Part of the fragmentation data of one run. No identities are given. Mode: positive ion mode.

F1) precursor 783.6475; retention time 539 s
103.0754; 8
117.0914; 15
143.1045; 6
145.1213; 7
173.1177; 7
173.1524; 17
174.1420; 11
174.1604; 7
175.1354; 9
176.1338; 7
231.1930; 8
269.7111; 14
270.2272; 7
289.2297; 9
328.2653; 7
337.1038; 9
337.1317; 9
365.1372; 45
366.1314; 8
367.1319; 6
369.2630; 9
405.3166; 8
415.3173; 8
663.4501; 7
752.0872; 6
772.0684; 10
774.5472; 8
780.5924; 100
781.0953; 67
781.5968; 46
782.1020; 26

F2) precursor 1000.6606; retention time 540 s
224.8793; 8
337.1048; 100
338.1040; 27
355.0578; 9
445.1128; 7
685.4233; 30
686.4452; 14
687.4457; 6
688.5405; 8
774.4642; 9
784.3163; 10
785.5751; 10
997.7051; 6
1000.6616; 6

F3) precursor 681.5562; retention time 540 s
166.1217; 3
251.0434; 3
327.0773; 12
337.1050; 47
338.1059; 13
339.1064; 4
365.0492; 2
365.1367; 100
366.1391; 27
367.1413; 7
383.1426; 17
384.1402; 6
400.9070; 2
424.3242; 2
439.2042; 15
440.2074; 5
441.2097; 3
495.2662; 8
496.2649; 3
607.3964; 6
663.4550; 27
664.4560; 13
665.4607; 8
676.6716; 2
677.1526; 2

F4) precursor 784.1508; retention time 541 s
115.1104; 21
117.0894; 17
173.1526; 20
175.1322; 19
175.1615; 12
191.1320; 14
243.1797; 13
269.7210; 12
270.2273; 12
272.1230; 13
291.2198; 15
301.2388; 13
307.1858; 12
325.2896; 11
357.2830; 12
365.1331; 78
365.1956; 12
366.1389; 24
389.2574; 11
426.3744; 17
466.3614; 13
485.3479; 11
677.4305; 12
679.2651; 11
712.8488; 11
772.0873; 12
775.5750; 16
780.1740; 12
780.2319; 12
780.5931; 99
781.0953; 100
781.5347; 14
781.5957; 85
782.0939; 69
782.5776; 12
782.6261; 16

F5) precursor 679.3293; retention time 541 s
307.1039; 4
327.0801; 7
337.1059; 46
337.2675; 2
338.1108; 10
365.1355; 100
366.1396; 25
367.1443; 4
383.1425; 17
384.1497; 4
439.2047; 10
440.2022; 4
495.2676; 4
496.2678; 2
607.3862; 5
608.3765; 2
663.4499; 21
664.4614; 6
665.4628; 5

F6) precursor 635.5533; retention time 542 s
115.1126; 26
116.0794; 35
117.0884; 40
173.1536; 72
188.1480; 27
212.1785; 31
231.2086; 33
233.9130; 28
251.1850; 25
269.2253; 26
285.2224; 26
293.1744; 28
298.7426; 26
299.7435; 28
301.2151; 26
311.2698; 33
322.0102; 27
327.7627; 27
359.7757; 34
363.2497; 36
365.1232; 42
372.2359; 27
395.3143; 25
464.8947; 34
580.3125; 25
626.9708; 100
627.4857; 34
629.4694; 25
632.8059; 30
633.4123; 26
633.4609; 31
633.5351; 36
633.8466; 30

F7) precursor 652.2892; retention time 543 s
119.0868; 3
123.1146; 3
129.0903; 3
129.9870; 2
137.0996; 2
151.1442; 3
163.0739; 2
192.9479; 2
201.1555; 3
231.2660; 3
233.1642; 2
255.2249; 3
265.2569; 3
299.8881; 2
317.1693; 2
337.1051; 100
337.1908; 2
338.1075; 25
339.1115; 14
340.1126; 3
365.1372; 4
615.4962; 4
649.4453; 3
649.5033; 2
649.8842; 3
650.4911; 3

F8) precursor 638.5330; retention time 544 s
115.1122; 22
117.0914; 12
173.1538; 29
175.1320; 12
231.1982; 13
232.2009; 7
233.1744; 9
241.1998; 5
243.1766; 9
248.1406; 6
261.1955; 6
269.7206; 15
289.2293; 9
311.1852; 5
325.2003; 8
327.7570; 9
328.2547; 7
330.7341; 5
338.1037; 7
388.7947; 5
405.3196; 6
472.8846; 6
541.3976; 5
626.9766; 28
627.4780; 39
627.9752; 14
629.4501; 10
629.9539; 12
630.4521; 7
635.4875; 87
635.5989; 6
635.9908; 100
636.4928; 68
636.9932; 28

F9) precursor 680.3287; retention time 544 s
337.1048; 49
338.1071; 9
365.1353; 100
366.1391; 20
367.1396; 6
439.2043; 4
663.4600; 4
664.4626; 3

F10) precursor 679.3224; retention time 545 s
233.1803; 2
337.1046; 38
338.1080; 10
365.1357; 100
366.1390; 20
367.1415; 5
383.1442; 3
439.2050; 2
663.4478; 3
664.4456; 3
677.5062; 2

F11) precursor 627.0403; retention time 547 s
101.0929; 19
115.0740; 22
115.1133; 49
117.0905; 41
124.8435; 17
159.1387; 21
173.1535; 100
174.1585; 21
175.1329; 21
231.1921; 65
232.1973; 19
233.1741; 35
269.7201; 77
289.2355; 22
298.7412; 54
299.2354; 27
299.7571; 20
301.2205; 39
327.7581; 36
328.7559; 20
335.7501; 17
347.2761; 20
357.2985; 17
385.8054; 33
386.3097; 33
463.3808; 18
624.8052; 31
625.1426; 16
625.4611; 40

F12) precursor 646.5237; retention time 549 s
98.0733; 8
116.9550; 9
117.0905; 13
173.1534; 9
231.1903; 9
233.0745; 11
252.1626; 9
261.1186; 9
272.1889; 9
283.2559; 10
301.0632; 9
308.7527; 9
309.2846; 9
331.1539; 8
337.1031; 100
446.3250; 11
459.3727; 8
463.8407; 8
467.2984; 9
509.7870; 8
554.0915; 8
611.4874; 8
631.1513; 9
631.5510; 8
638.7964; 9
640.9489; 8
641.4983; 11
641.9970; 8
642.4850; 11
642.7892; 9
644.1452; 11
644.1996; 8
644.5098; 16
644.7949; 8
644.8212; 8

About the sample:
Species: Homo sapiens
Mass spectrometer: maXis
Material: skin swab
Project: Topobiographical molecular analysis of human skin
